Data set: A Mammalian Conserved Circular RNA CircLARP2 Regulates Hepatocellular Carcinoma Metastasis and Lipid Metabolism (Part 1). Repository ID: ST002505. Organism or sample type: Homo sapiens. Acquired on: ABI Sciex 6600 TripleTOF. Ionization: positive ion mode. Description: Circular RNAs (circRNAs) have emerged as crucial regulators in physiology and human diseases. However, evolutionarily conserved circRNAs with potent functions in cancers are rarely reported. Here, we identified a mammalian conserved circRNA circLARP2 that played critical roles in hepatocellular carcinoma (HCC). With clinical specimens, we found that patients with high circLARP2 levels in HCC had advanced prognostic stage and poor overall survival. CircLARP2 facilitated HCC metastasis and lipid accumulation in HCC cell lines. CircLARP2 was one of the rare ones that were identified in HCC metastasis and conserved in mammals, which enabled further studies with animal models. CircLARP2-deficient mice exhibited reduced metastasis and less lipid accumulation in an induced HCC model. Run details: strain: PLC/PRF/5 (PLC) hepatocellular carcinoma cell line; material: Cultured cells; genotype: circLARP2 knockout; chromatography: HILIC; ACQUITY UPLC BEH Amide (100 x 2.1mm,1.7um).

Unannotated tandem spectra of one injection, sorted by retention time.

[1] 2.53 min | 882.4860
Abundant [above 33% of base peak]	882.485
Less abundant [8-33%]	305.979; 819.578; 819.647; 864.473

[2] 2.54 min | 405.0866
Abundant [above 33% of base peak]	405.239

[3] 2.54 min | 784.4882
Abundant [above 33% of base peak]	184.074; 725.478
Less abundant [8-33%]	767.464; 725.452; 177.110; 577.500; 767.492; 601.501; 767.422; 767.527; 782.132; 86.095; 89.057; 133.087; 177.123; 221.149; 441.273; 577.551; 724.483; 725.554
Low abundance [below 8%]	219.123; 262.051; 265.156; 309.180; 309.195; 353.221; 573.324; 579.525

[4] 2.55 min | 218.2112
Abundant [above 33% of base peak]	145.075
Less abundant [8-33%]	147.051; 99.040; 118.064; 112.114
Low abundance [below 8%]	146.063; 43.052; 70.062; 83.043; 98.093; 117.057; 123.081; 130.065; 156.171; 157.078; 173.060; 200.203

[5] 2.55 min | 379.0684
Abundant [above 33% of base peak]	204.010
Less abundant [8-33%]	62.982; 89.059; 238.018; 116.048; 147.120; 238.044; 317.065; 379.063

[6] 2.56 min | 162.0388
Abundant [above 33% of base peak]	89.024; 107.067; 116.037; 134.067; 53.035; 60.989; 70.063; 80.052; 114.034

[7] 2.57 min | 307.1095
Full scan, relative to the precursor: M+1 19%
Abundant [above 33% of base peak]	189.070; 289.096
Less abundant [8-33%]	69.047; 91.052; 126.030; 143.057; 110.970; 111.088; 115.021; 128.051; 143.071; 160.040; 175.087; 261.092

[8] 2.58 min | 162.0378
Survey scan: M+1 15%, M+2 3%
Abundant [above 33% of base peak]	89.023; 53.040; 107.063; 116.039; 134.081; 84.042; 89.030; 117.049; 134.055; 145.032

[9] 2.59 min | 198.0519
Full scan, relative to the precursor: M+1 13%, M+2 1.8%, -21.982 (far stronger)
Abundant [above 33% of base peak]	134.060

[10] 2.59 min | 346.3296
Abundant [above 33% of base peak]	150.112; 132.099; 302.298; 98.982
Less abundant [8-33%]	57.068

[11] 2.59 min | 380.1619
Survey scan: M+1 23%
Abundant [above 33% of base peak]	46.065; 160.038; 176.066
Less abundant [8-33%]	114.043; 205.005; 98.021; 103.050; 176.076; 203.996; 238.027; 265.001

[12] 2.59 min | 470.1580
Abundant [above 33% of base peak]	136.061
Low abundance [below 8%]	119.032; 136.975; 176.061; 426.347

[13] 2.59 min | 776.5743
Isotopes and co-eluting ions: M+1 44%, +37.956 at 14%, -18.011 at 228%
Abundant [above 33% of base peak]	776.570; 184.070
Less abundant [8-33%]	758.553; 385.288; 392.281; 774.148
Low abundance [below 8%]	385.263; 758.572; 86.093; 125.000; 387.257; 387.276; 390.263; 392.298; 493.372; 504.366; 522.357; 635.495; 758.603; 758.638; 774.187

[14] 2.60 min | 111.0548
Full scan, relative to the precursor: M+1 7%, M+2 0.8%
Abundant [above 33% of base peak]	82.053; 81.047
Less abundant [8-33%]	83.063; 54.037; 111.054
Low abundance [below 8%]	54.041; 55.044; 56.053; 70.068; 43.054; 65.035; 77.041; 84.059; 95.059; 96.066; 96.077

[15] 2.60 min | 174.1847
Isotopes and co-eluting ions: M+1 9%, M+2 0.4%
Abundant [above 33% of base peak]	43.054; 44.047; 86.006; 57.065; 86.011; 118.065; 119.068; 174.188; 41.034; 43.019; 62.057; 71.089; 72.077; 92.053; 119.028; 119.043; 146.073

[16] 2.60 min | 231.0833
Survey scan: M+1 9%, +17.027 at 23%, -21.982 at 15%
Abundant [above 33% of base peak]	171.051; 189.105

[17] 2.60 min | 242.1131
Abundant [above 33% of base peak]	110.067; 86.096

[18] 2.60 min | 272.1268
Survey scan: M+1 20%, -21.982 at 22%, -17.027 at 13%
Abundant [above 33% of base peak]	123.052; 93.067; 140.083; 230.154
Less abundant [8-33%]	71.046; 96.043; 123.064; 136.066; 150.980; 165.071; 165.979; 201.120

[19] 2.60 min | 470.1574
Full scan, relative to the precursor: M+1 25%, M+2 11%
Abundant [above 33% of base peak]	136.059
Low abundance [below 8%]	119.041; 137.165; 453.366

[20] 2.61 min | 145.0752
Abundant [above 33% of base peak]	91.056; 118.061; 117.057

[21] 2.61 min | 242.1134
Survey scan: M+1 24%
Abundant [above 33% of base peak]	110.067; 57.033; 57.068; 72.076; 100.956

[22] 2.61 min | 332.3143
Abundant [above 33% of base peak]	168.072; 132.092

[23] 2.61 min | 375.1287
Abundant [above 33% of base peak]	243.096; 40.963
Less abundant [8-33%]	172.080; 240.128; 242.077; 250.096; 268.093; 285.089; 339.096; 357.109

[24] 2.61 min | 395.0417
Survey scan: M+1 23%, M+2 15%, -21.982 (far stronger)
Abundant [above 33% of base peak]	59.060; 219.989

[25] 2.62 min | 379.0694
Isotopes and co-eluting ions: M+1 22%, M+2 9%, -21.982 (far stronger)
Abundant [above 33% of base peak]	204.012; 238.020; 379.068
Less abundant [8-33%]	116.051; 119.978; 148.024; 263.997; 287.280; 317.055

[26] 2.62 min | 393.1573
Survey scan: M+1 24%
Abundant [above 33% of base peak]	59.061
Low abundance [below 8%]	295.319; 42.032; 89.064; 335.290

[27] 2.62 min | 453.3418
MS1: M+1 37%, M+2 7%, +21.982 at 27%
Abundant [above 33% of base peak]	435.324; 453.339; 435.345
Less abundant [8-33%]	322.255; 336.248; 340.251; 417.305; 435.295

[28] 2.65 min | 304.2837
Abundant [above 33% of base peak]	212.234; 201.162; 113.028; 113.034; 212.251
Less abundant [8-33%]	44.049; 69.067; 82.071; 201.172; 287.149; 304.288

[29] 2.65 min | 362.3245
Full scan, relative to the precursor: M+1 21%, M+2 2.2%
Abundant [above 33% of base peak]	362.322
Less abundant [8-33%]	176.132; 116.052; 132.105; 194.145; 256.269; 318.290; 318.302

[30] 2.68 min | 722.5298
Abundant [above 33% of base peak]	184.072; 722.526
Less abundant [8-33%]	164.004; 496.341; 598.503
